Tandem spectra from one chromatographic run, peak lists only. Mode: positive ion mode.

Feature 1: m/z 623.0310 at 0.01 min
# m/z|intensidade %
125.9931|20.39
168.0016|18.14
289.9405|29.46
331.9598|18.38
351.9647|33.99
393.9685|24.42
413.9774|26.95
415.9736|22.16
455.9753|29.20
477.9896|31.48
540.0059|100.00
540.9888|33.73
558.0138|72.29
623.0264|85.63

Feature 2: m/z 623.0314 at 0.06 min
# m/z|intensidade %
126.0756|18.42
170.2080|17.89
267.9376|19.99
304.2344|18.16
331.9535|30.79
350.0992|22.10
393.9734|29.47
413.9796|18.16
415.9708|26.57
477.9944|54.98
540.0027|76.32
558.0172|22.63
601.2220|19.48
623.0295|100.00

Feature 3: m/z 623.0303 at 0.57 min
# m/z|intensidade %
226.9750|16.77
231.0994|15.09
346.9411|14.67
351.9580|20.75
393.9689|16.14
455.9840|20.13
475.7688|14.67
475.9894|37.51
477.9868|27.66
478.9914|23.26
540.0038|65.62
558.0125|30.59
559.0244|15.73
623.0297|100.00

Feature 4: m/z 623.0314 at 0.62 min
# m/z|intensidade %
290.9317|20.86
291.9459|25.13
333.9431|17.85
393.9653|32.68
413.9780|23.12
415.9761|18.35
455.9884|13.83
461.2135|16.59
475.8336|20.35
540.0018|100.00
541.0036|28.15
558.0142|39.45
602.0278|32.68
623.0306|90.52

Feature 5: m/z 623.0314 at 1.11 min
# m/z|intensidade %
46.9791|13.45
184.9624|15.73
186.9656|14.70
245.9381|15.73
309.9474|16.15
350.9591|14.28
393.9725|29.79
413.9751|24.83
476.0006|21.32
477.9889|34.36
540.0068|51.53
541.0099|19.66
558.0148|28.36
623.0341|100.00

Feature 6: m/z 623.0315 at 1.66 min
# m/z|intensidade %
248.7486|20.32
248.9762|20.32
309.9509|20.63
333.9471|20.95
357.7581|27.94
393.9737|56.83
416.9832|27.61
455.9882|26.67
475.9902|28.56
477.9886|48.57
540.0040|89.21
558.0093|25.39
559.0173|20.32
623.0334|100.00

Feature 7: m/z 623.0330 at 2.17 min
# m/z|intensidade %
206.9844|13.45
353.9546|19.72
373.9596|18.10
393.9675|14.51
413.9702|12.90
457.9830|12.90
476.0004|14.88
477.9897|18.64
479.0082|15.41
494.0039|13.45
540.0029|100.00
541.0032|17.38
558.0165|31.02
623.0325|56.82

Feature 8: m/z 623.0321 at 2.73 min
# m/z|intensidade %
250.9089|17.70
268.9831|17.70
291.9455|21.61
319.0846|18.75
413.9775|25.00
455.9830|39.83
457.9893|19.79
475.9825|23.96
477.9850|44.79
523.7210|17.96
540.0078|100.00
541.0056|30.20
581.2559|20.31
623.0251|76.31

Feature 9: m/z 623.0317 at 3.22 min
# m/z|intensidade %
331.9444|21.26
351.9652|21.26
353.9745|25.59
373.9620|35.22
393.9663|29.24
413.9730|26.26
416.9587|24.26
475.9911|47.85
477.9869|35.22
478.9851|23.59
540.0117|100.00
558.0152|27.91
559.0190|31.24
623.0298|89.41

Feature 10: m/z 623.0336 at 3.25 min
# m/z|intensidade %
224.9581|15.12
227.9224|14.26
353.9565|25.27
415.9858|17.29
416.9615|16.85
455.9907|18.80
457.9836|15.34
477.9929|18.37
540.0051|100.00
541.0093|16.21
558.0126|46.88
558.0662|19.66
601.4707|14.47
623.0361|46.23

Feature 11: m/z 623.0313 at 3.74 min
# m/z|intensidade %
99.9977|25.00
164.9333|23.50
236.8799|25.74
267.9441|25.00
321.9674|25.00
333.0107|26.11
352.0175|36.94
477.9853|53.36
478.0250|32.84
540.0019|86.55
541.0144|40.28
545.7939|25.37
558.0137|35.06
623.0320|100.00

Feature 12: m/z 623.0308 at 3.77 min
# m/z|intensidade %
115.0412|15.24
250.9291|15.94
266.8683|13.87
331.9536|21.02
393.9721|23.56
395.9617|24.48
415.9728|15.24
455.9828|38.81
475.9960|25.41
477.9906|14.09
540.0076|63.76
545.3387|14.55
558.0187|28.87
623.0277|100.00

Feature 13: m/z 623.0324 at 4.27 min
# m/z|intensidade %
181.9816|17.49
225.9398|17.75
243.9404|18.28
310.9366|17.49
310.9941|23.49
331.9525|32.36
393.9721|39.40
413.9745|57.43
455.9843|23.49
476.0019|44.38
479.0084|19.58
540.0051|100.00
558.0187|22.19
623.0303|64.47

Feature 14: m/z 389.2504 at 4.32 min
# m/z|intensidade %
80.0550|13.12
149.0261|10.74
206.0303|9.31
210.8978|14.56
222.9471|9.55
257.1003|15.27
313.1258|8.59
331.2171|10.02
352.2148|8.59
389.2506|100.00

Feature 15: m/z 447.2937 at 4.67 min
# m/z|intensidade %
115.0347|12.52
161.0150|11.91
172.9602|15.81
176.0587|10.47
188.9603|12.94
190.9767|10.06
192.8438|13.34
219.8975|14.58
224.9401|12.32
228.9829|10.06
238.9093|10.06
260.1884|11.09
260.9554|11.71
447.2944|100.00

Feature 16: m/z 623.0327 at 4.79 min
# m/z|intensidade %
210.7709|20.77
331.9504|19.48
352.9384|18.96
393.9677|49.36
395.9763|21.82
413.9661|32.46
415.9759|19.73
457.9788|27.00
477.9898|28.82
528.8740|23.37
540.0045|92.73
541.0062|22.34
558.0121|81.01
623.0302|100.00

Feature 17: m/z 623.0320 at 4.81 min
# m/z|intensidade %
128.0856|19.75
164.9816|20.71
186.9715|19.12
204.9744|22.62
418.9835|20.38
475.9843|29.94
477.0009|31.54
477.9889|95.23
478.0597|25.48
540.0057|100.00
541.0206|22.31
557.9674|29.31
558.0150|50.96
623.0306|93.00

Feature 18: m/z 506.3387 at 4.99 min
# m/z|intensidade %
219.0934|19.11
230.8425|20.79
234.0945|31.47
261.1191|21.36
319.1908|23.61
322.8593|17.98
341.1412|23.03
344.9961|29.23
357.8329|23.61
378.9561|33.15
413.2582|60.13
451.0204|25.29
467.0117|21.36
506.3338|100.00

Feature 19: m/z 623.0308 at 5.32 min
# m/z|intensidade %
129.1022|18.11
260.9554|19.88
269.9358|28.79
287.9441|19.59
353.9517|19.29
388.9117|19.00
401.8082|18.40
413.9893|20.78
415.9649|33.24
477.9883|49.57
478.9890|28.79
499.0439|19.88
540.0070|92.57
623.0309|100.00

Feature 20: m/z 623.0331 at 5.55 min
# m/z|intensidade %
196.9983|22.86
274.9283|23.81
311.9416|20.33
373.9599|20.64
384.7206|20.64
393.9685|36.53
455.9937|27.94
457.9861|20.64
475.9950|28.91
477.9914|24.14
540.0052|100.00
558.0168|35.24
621.4200|40.01
623.0297|79.36

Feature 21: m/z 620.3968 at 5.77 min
# m/z|intensidade %
227.1251|28.10
245.9333|25.61
331.9548|23.14
333.9583|23.96
337.1079|28.10
351.9730|23.56
393.9688|23.14
455.9807|61.96
477.9878|64.89
487.2981|26.03
540.0030|100.00
540.9974|24.38
558.0144|68.16
559.0297|23.14

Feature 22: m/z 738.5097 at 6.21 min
# m/z|intensidade %
80.9468|53.48
115.0348|49.51
117.0928|68.30
184.0671|60.41
185.0759|56.44
306.0506|60.41
360.8365|75.26
437.1808|50.49
564.7545|51.50
628.5180|55.47
644.0061|100.00
699.0140|49.51
701.5127|61.39
735.4189|63.35

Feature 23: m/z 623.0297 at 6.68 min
# m/z|intensidade %
168.0031|31.39
185.0380|30.33
186.9601|35.63
289.9481|29.79
290.0054|35.63
302.2027|30.33
350.0064|31.39
397.0452|35.63
435.9887|30.86
455.9736|30.33
477.9861|80.33
495.9850|28.72
540.0024|99.47
623.0314|100.00

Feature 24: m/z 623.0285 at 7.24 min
# m/z|intensidade %
270.9822|27.78
290.0159|28.65
338.0427|26.08
354.9420|26.93
373.9567|27.78
393.9697|27.78
456.9981|29.50
477.9857|38.48
478.0787|31.22
540.0069|51.73
558.0215|49.15
617.4937|29.07
619.4067|28.65
623.0303|100.00

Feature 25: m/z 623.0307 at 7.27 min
# m/z|intensidade %
243.3079|22.09
289.9380|34.15
327.9839|25.30
385.2475|26.91
393.9789|25.30
396.8472|23.69
415.9081|25.71
416.9557|23.69
455.9899|26.91
476.0009|33.33
477.9930|53.40
540.0062|87.53
558.0148|31.32
623.0267|100.00

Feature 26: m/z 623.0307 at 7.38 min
# m/z|intensidade %
99.9958|34.51
187.1180|30.50
264.2673|48.01
274.9307|31.52
353.0292|30.00
356.3536|30.50
392.7321|36.00
395.9736|32.01
413.9756|74.00
540.0048|100.00
540.4391|31.02
541.0005|32.01
620.4218|35.01
623.0311|48.01

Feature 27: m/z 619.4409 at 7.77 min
# m/z|intensidade %
204.9790|40.14
205.1242|36.18
254.9205|35.52
306.7884|37.50
331.9468|42.77
337.0968|42.77
400.7733|36.18
413.9161|42.11
430.7706|34.20
449.9284|39.48
457.9669|38.82
478.0015|59.23
540.0070|42.77
619.4449|100.00

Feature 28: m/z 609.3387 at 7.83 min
# m/z|intensidade %
98.9825|6.26
119.0887|7.23
166.0942|7.35
184.0712|7.71
270.3215|7.59
282.9069|5.66
301.0255|6.99
310.2238|6.26
337.2645|6.14
346.9820|6.74
385.1342|6.51
533.1984|5.66
607.3543|6.51
609.3362|100.00

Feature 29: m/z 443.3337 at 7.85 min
# m/z|intensidade %
105.0452|8.18
110.9527|6.91
115.0370|6.91
178.1621|8.18
180.9616|9.27
199.0209|8.18
224.9822|8.73
256.0499|7.64
277.2054|10.91
285.1852|8.36
333.0833|8.00
387.2205|9.09
432.1126|6.73
443.3334|100.00

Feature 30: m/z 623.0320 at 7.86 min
# m/z|intensidade %
119.0910|42.16
188.0136|34.35
198.1413|34.35
259.9516|33.74
321.2474|38.56
351.9596|48.19
393.9659|51.81
411.9773|43.37
455.9852|46.98
475.9854|66.88
513.2117|36.14
540.0043|100.00
619.4342|66.88
623.0321|98.79

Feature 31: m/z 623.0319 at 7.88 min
# m/z|intensidade %
203.8395|16.24
204.9735|16.24
206.9676|17.93
224.9673|17.37
351.9618|21.56
393.9740|21.84
415.9896|17.64
455.9826|21.01
475.9995|27.17
477.9925|17.93
540.0078|100.00
541.0029|17.64
558.0218|32.78
623.0399|55.19

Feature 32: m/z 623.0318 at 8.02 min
# m/z|intensidade %
103.0440|22.69
131.0020|24.47
200.1246|27.31
264.2738|21.28
270.9464|22.69
289.9435|37.60
290.9274|24.47
318.9998|21.64
349.9769|21.28
390.7687|20.92
477.9937|22.35
540.0055|63.48
541.0815|21.64
623.0329|100.00

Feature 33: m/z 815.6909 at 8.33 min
# m/z|intensidade %
96.0461|7.97
124.9999|7.32
184.0744|100.00
185.0781|17.26
186.0833|6.93
207.9993|14.90
273.1462|6.54
283.3352|7.97
378.2876|6.93
449.3088|8.11
631.5746|11.51
676.6259|7.06
710.0098|7.19
813.5318|9.02

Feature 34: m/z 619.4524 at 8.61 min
# m/z|intensidade %
117.0887|40.33
157.1271|41.19
175.1345|100.00
184.0690|62.21
215.0584|39.50
223.0279|36.96
233.1777|38.65
235.7466|41.19
264.2684|44.53
350.2638|40.33
386.8614|55.47
540.0146|64.70
604.5865|60.50
617.5157|84.03

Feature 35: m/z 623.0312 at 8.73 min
# m/z|intensidade %
117.1015|30.07
292.9209|23.30
292.9482|24.57
335.2563|23.73
337.1078|23.30
353.9485|29.66
399.2508|22.87
415.9732|41.09
455.9914|52.54
457.9893|33.04
475.9862|22.87
477.9903|48.28
621.4095|23.73
623.0390|100.00

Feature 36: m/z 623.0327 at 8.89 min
# m/z|intensidade %
90.9777|68.93
122.0704|51.25
160.0757|51.25
204.0012|52.09
254.9854|54.63
317.0853|59.67
400.7892|57.13
411.9812|68.06
413.9282|61.34
413.9930|60.51
477.9939|61.34
534.9995|51.25
540.0104|100.00
541.0154|58.84

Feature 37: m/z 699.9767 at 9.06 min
# m/z|intensidade %
82.0919|14.01
106.0336|10.99
115.9856|10.99
117.0929|29.32
155.1547|11.85
184.0751|100.00
190.1649|13.37
234.1802|13.15
308.8148|13.37
339.3160|12.72
393.2404|12.50
448.9847|11.42
603.5501|20.26
699.9706|26.07

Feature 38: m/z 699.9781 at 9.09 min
# m/z|intensidade %
105.0758|17.04
117.0922|24.22
175.1292|24.44
184.0753|100.00
186.1229|15.92
215.1427|37.67
231.1632|16.37
237.1187|18.84
251.9663|14.79
317.2058|13.45
389.2730|12.33
561.5300|12.78
604.5350|16.37
658.5201|12.56

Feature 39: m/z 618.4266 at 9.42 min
# m/z|intensidade %
87.0477|67.77
103.0098|46.04
103.0239|38.16
108.0871|49.34
168.0317|38.82
175.1337|37.50
176.1330|44.73
234.1738|38.82
264.2715|77.64
303.3065|52.64
329.1950|47.36
366.3367|38.82
490.3044|53.96
615.5764|100.00

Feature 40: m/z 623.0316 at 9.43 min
# m/z|intensidade %
175.0687|31.53
252.2679|48.38
264.2712|72.28
282.2713|59.76
287.2030|40.75
291.9381|34.23
310.3117|32.07
413.9689|32.07
429.8266|34.23
478.0032|34.78
539.9968|100.00
558.0168|39.67
620.3375|34.23
623.0292|72.28

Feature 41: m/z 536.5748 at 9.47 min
# m/z|intensidade %
97.0636|7.64
264.2599|7.14
268.3019|8.13
281.2982|11.21
282.2804|36.45
283.2820|14.66
284.2945|14.04
285.2957|13.55
300.3100|6.90
312.2820|6.77
312.3136|7.51
492.5552|12.07
493.3876|6.90
536.5768|100.00

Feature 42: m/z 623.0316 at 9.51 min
# m/z|intensidade %
101.1019|74.73
162.0307|59.33
264.2670|87.88
266.2743|62.61
381.2625|61.52
455.3627|75.82
540.0088|58.24
604.5891|100.00
619.3596|94.49
620.3784|95.58
621.4005|91.21
621.4761|68.12
621.5128|60.43
623.0298|80.19

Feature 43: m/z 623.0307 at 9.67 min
# m/z|intensidade %
101.9913|39.53
157.1293|39.53
215.1657|41.27
264.2671|70.89
329.9739|47.09
415.9710|61.58
477.9825|60.44
478.9872|38.96
540.0034|80.19
558.0198|55.79
559.0204|37.18
619.3627|40.70
620.9012|37.79
623.0270|100.00

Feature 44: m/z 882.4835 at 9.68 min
# m/z|intensidade %
87.0451|10.77
177.8967|9.69
184.0745|100.00
185.0760|29.44
240.7935|11.13
305.9772|56.20
306.9824|12.93
389.2451|10.24
603.5336|11.13
605.5474|10.24
813.6180|9.88
825.6429|9.88
878.6997|22.08
882.4874|12.03

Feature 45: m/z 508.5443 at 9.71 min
# m/z|intensidade %
114.1389|6.82
115.9640|7.60
141.0714|7.15
221.1550|6.48
254.2809|6.03
257.2590|6.82
283.3130|7.60
284.2905|11.96
298.3102|6.70
375.2081|6.59
408.9762|6.37
436.4865|6.15
505.5124|6.26
508.5434|100.00

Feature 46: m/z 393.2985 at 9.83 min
# m/z|intensidade %
86.0983|17.31
115.9663|15.93
125.0111|17.58
149.0251|100.00
150.0311|16.21
158.0252|12.92
167.0359|17.31
179.1798|17.31
184.0040|16.48
184.0741|11.54
264.2694|18.41
338.0575|12.63
352.1707|13.18
376.1837|11.81

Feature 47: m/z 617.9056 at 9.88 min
# m/z|intensidade %
97.1030|56.79
99.0815|48.30
117.0929|100.00
157.1244|73.74
177.0707|46.62
177.1169|62.70
206.1417|57.61
235.1607|70.33
309.1921|46.62
398.3855|46.62
415.9814|61.83
615.4732|71.20
615.5800|82.19
617.8978|93.23

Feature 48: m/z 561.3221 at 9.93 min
# m/z|intensidade %
203.1756|15.45
282.2788|23.43
310.3099|16.43
312.2857|16.43
321.9349|14.49
368.3475|13.28
375.3199|13.77
456.4744|15.70
514.4095|14.49
515.3232|27.29
558.5507|17.63
559.3798|50.24
559.5188|40.33
561.3185|100.00

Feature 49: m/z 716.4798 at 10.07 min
# m/z|intensidade %
87.0463|36.06
125.0088|16.86
171.1014|14.99
175.1357|28.34
184.0746|97.41
221.1433|23.18
230.1426|15.45
454.2901|18.97
475.2965|16.39
575.5040|41.92
576.5021|16.86
577.5121|100.00
578.5248|50.59
605.5533|20.14

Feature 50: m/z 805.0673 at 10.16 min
# m/z|intensidade %
99.0835|13.90
117.0886|33.94
175.1345|32.10
176.1386|13.29
184.0743|100.00
186.1259|50.73
214.1379|13.50
215.1473|33.33
233.1753|49.68
234.1794|15.95
427.3367|14.11
447.2760|13.90
546.3561|14.93
802.6569|17.18

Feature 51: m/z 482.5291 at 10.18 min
# m/z|intensidade %
117.9636|11.32
123.1154|11.32
228.2318|9.85
254.2822|15.70
255.2302|10.03
256.2952|10.03
257.3018|11.68
283.2485|11.13
357.4054|10.40
465.5708|10.03
479.3711|10.40
480.4249|10.40
480.5548|100.00
482.5291|56.74

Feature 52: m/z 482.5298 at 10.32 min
# m/z|intensidade %
140.9040|11.16
228.2332|12.30
242.8647|11.85
243.2862|15.26
255.2267|13.67
256.2647|13.44
284.2862|12.99
296.0249|12.30
336.3672|14.12
464.5175|22.78
479.5444|20.50
480.5034|20.28
480.5481|100.00
482.5273|56.74

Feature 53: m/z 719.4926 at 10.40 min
# m/z|intensidade %
117.0929|18.08
157.1240|23.73
177.1210|23.73
184.0748|100.00
233.1714|19.21
235.1577|48.32
416.3182|18.64
508.9698|21.47
577.5166|59.03
578.5229|21.75
579.5423|31.35
604.4198|29.66
605.5601|23.17
659.5921|19.21

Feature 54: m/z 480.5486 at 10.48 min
# m/z|intensidade %
82.9460|10.31
124.0440|11.40
125.0712|12.84
184.8842|10.67
226.2529|10.67
254.2904|24.05
256.2617|13.93
282.3158|10.85
298.3418|10.67
324.3583|11.93
338.3720|19.53
340.3641|11.76
464.5125|28.76
480.5491|100.00

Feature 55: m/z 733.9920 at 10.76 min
# m/z|intensidade %
125.0821|14.82
157.1248|11.50
177.1163|14.82
184.0748|100.00
185.0759|17.15
235.1608|27.29
242.3074|12.48
309.1779|13.26
353.2344|15.60
478.2611|10.92
617.5026|23.00
619.6243|11.89
690.5521|11.11
717.4923|12.87

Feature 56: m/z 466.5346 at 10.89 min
# m/z|intensidade %
125.1312|6.33
135.0831|4.29
184.0768|4.63
242.2952|5.99
253.2617|4.52
255.2459|5.08
279.9992|4.97
280.1789|5.76
283.1714|4.63
305.1682|5.42
330.1766|5.87
464.1947|4.18
464.3318|5.76
466.5350|100.00

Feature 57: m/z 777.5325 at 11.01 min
# m/z|intensidade %
99.0814|78.32
117.0928|72.27
146.9849|73.49
157.1292|71.09
158.1250|100.00
175.1377|89.16
206.1383|80.71
209.1034|91.55
235.1578|83.15
264.1765|90.38
293.2032|79.54
721.4681|91.55
726.6957|78.32
759.7290|75.93

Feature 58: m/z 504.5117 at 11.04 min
# m/z|intensidade %
140.0440|70.95
164.0383|82.56
184.8865|61.64
240.2662|93.05
245.1716|77.90
266.2871|65.11
341.1781|62.79
399.2406|94.16
457.2830|68.59
497.8767|61.64
501.4180|68.59
501.5146|62.79
502.8746|80.20
504.5189|100.00

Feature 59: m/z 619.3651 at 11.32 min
# m/z|intensidade %
80.9504|15.86
176.0326|14.98
198.8611|13.00
236.2348|13.44
264.2680|19.60
272.9754|13.66
279.0585|13.66
351.9766|16.74
352.3086|13.22
383.0191|12.56
445.3233|13.66
457.2737|13.66
617.6023|12.56
619.3657|100.00

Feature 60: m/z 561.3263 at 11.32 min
# m/z|intensidade %
170.0474|13.82
175.0292|14.22
198.9255|12.16
206.8989|12.16
242.8586|14.03
282.2786|30.71
299.3018|12.99
309.3178|14.64
310.3128|25.98
327.3327|12.78
457.2907|14.22
559.3812|79.79
559.5178|100.00
561.3262|89.26

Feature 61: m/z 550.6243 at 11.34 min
# m/z|intensidade %
157.1115|7.92
158.9682|9.72
162.0532|7.77
206.8950|10.16
216.9243|9.27
260.9486|8.07
264.2601|8.22
279.1375|8.07
338.3417|10.76
386.9692|10.02
407.2571|7.77
532.6514|8.37
548.3834|8.22
550.6213|100.00

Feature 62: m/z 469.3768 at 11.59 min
# m/z|intensidade %
176.0692|33.86
217.0738|22.25
236.9989|18.07
254.2776|32.91
288.1768|19.03
380.4048|17.10
462.7173|17.74
466.4148|19.68
466.4792|18.07
466.5345|100.00
466.7755|22.25
467.2910|21.94
467.3210|19.36
467.5354|89.70

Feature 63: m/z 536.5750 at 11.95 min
# m/z|intensidade %
206.8902|14.21
237.0909|11.93
264.2628|27.37
281.2942|12.63
282.2786|66.16
283.2827|20.87
284.2945|25.78
299.3023|15.26
304.1408|12.63
311.2996|13.68
408.4300|12.28
492.5494|15.78
493.5486|14.56
536.5763|100.00

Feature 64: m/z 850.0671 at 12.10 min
# m/z|intensidade %
88.0496|89.49
123.9399|68.43
141.1260|74.99
157.1228|90.83
186.1240|72.37
294.9350|64.48
611.6198|63.15
728.6373|69.76
763.4927|67.09
782.5701|100.00
806.0217|64.48
847.1093|97.39
847.9194|61.87
848.0873|100.00

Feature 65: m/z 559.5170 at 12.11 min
# m/z|intensidade %
85.1033|18.21
183.1152|20.20
216.9252|27.15
238.9957|25.49
242.1157|18.21
255.1156|22.18
264.9463|18.21
266.0216|18.87
283.2616|21.19
396.1943|20.20
515.0823|18.54
515.3254|28.81
532.5702|25.49
559.5165|100.00

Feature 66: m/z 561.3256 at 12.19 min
# m/z|intensidade %
368.9851|15.48
381.2197|16.91
394.6641|16.33
417.3402|15.19
422.2356|16.33
428.9651|19.20
453.7944|16.33
457.2707|18.91
514.3827|16.91
515.3248|25.22
516.3322|22.63
559.3813|87.40
559.5156|86.82
561.3231|100.00

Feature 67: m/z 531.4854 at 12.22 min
# m/z|intensidade %
179.0198|10.63
226.9599|14.97
240.0473|12.37
277.0063|12.59
308.2938|9.33
317.8072|9.11
339.1907|10.41
378.9561|8.89
379.7110|14.97
528.3890|11.07
529.2438|9.98
529.4039|9.33
529.5402|12.15
531.4830|100.00

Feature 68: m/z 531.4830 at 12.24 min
# m/z|intensidade %
90.9794|10.09
135.1245|10.75
156.9871|14.26
196.2039|12.94
199.0935|12.06
200.9574|9.65
224.1269|12.50
314.7953|11.62
327.8647|12.50
426.7980|9.87
445.4276|9.87
528.5452|15.78
529.1847|12.28
531.4858|100.00

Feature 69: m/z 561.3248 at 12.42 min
# m/z|intensidade %
140.9039|12.72
154.0595|12.29
163.0088|14.66
190.0440|13.79
223.1758|15.94
226.9560|14.87
227.1039|12.93
255.1820|13.15
444.1910|15.09
458.2856|15.31
515.3318|24.13
559.3804|73.05
559.5140|100.00
561.3270|99.80

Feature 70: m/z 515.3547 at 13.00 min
# m/z|intensidade %
107.9706|22.22
165.1148|18.71
198.9230|17.25
256.2621|18.42
283.2606|35.67
283.2954|16.96
307.2033|18.42
315.0995|22.22
369.2112|15.78
471.2996|15.78
511.5520|25.73
512.5011|29.54
513.5006|19.30
515.3555|100.00

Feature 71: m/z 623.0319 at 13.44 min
# m/z|intensidade %
206.9675|19.05
274.9397|18.73
292.9328|20.32
415.9823|28.26
420.7343|20.96
448.2267|20.00
455.9851|28.90
469.8348|23.17
477.9892|66.34
486.7979|18.73
540.0057|56.52
541.0055|32.39
558.0141|36.18
623.0311|100.00

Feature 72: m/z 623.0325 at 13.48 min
# m/z|intensidade %
149.9862|36.97
202.8189|32.80
229.9104|32.80
361.3274|34.36
415.2434|35.39
431.2738|34.87
454.3282|35.39
459.6953|41.12
465.2397|36.97
470.0930|47.88
475.9971|56.74
540.0052|93.69
603.0122|35.39
623.0287|100.00

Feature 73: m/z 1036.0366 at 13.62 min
# m/z|intensidade %
115.0392|46.24
204.0834|13.38
294.9347|24.18
373.4392|11.51
526.5086|13.15
654.7346|13.61
657.0356|13.15
748.3097|11.27
798.4706|20.65
817.6486|11.27
818.9507|13.85
892.2964|14.32
943.9921|100.00
944.9863|43.43

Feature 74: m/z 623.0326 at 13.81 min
# m/z|intensidade %
112.9973|24.41
143.0809|22.95
187.1995|20.05
270.9888|22.67
311.9420|24.41
331.9517|22.09
351.9599|20.05
352.8636|21.21
352.9731|22.38
475.9998|37.76
477.9845|71.81
540.0017|100.00
558.0188|29.06
623.0323|89.79

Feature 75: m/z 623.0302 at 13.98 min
# m/z|intensidade %
237.9640|25.41
249.9224|24.39
351.9614|32.63
353.9594|30.59
371.9618|35.39
393.0507|25.07
455.9951|37.46
475.9885|35.39
476.9819|25.78
477.9955|32.29
496.6934|32.98
540.0042|92.78
558.0137|52.59
623.0344|100.00

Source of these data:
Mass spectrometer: maXis
This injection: run type: blank
Title: CF Strains ASM Media
Keywords: Cystic Fibrosis, isolates, pathogen
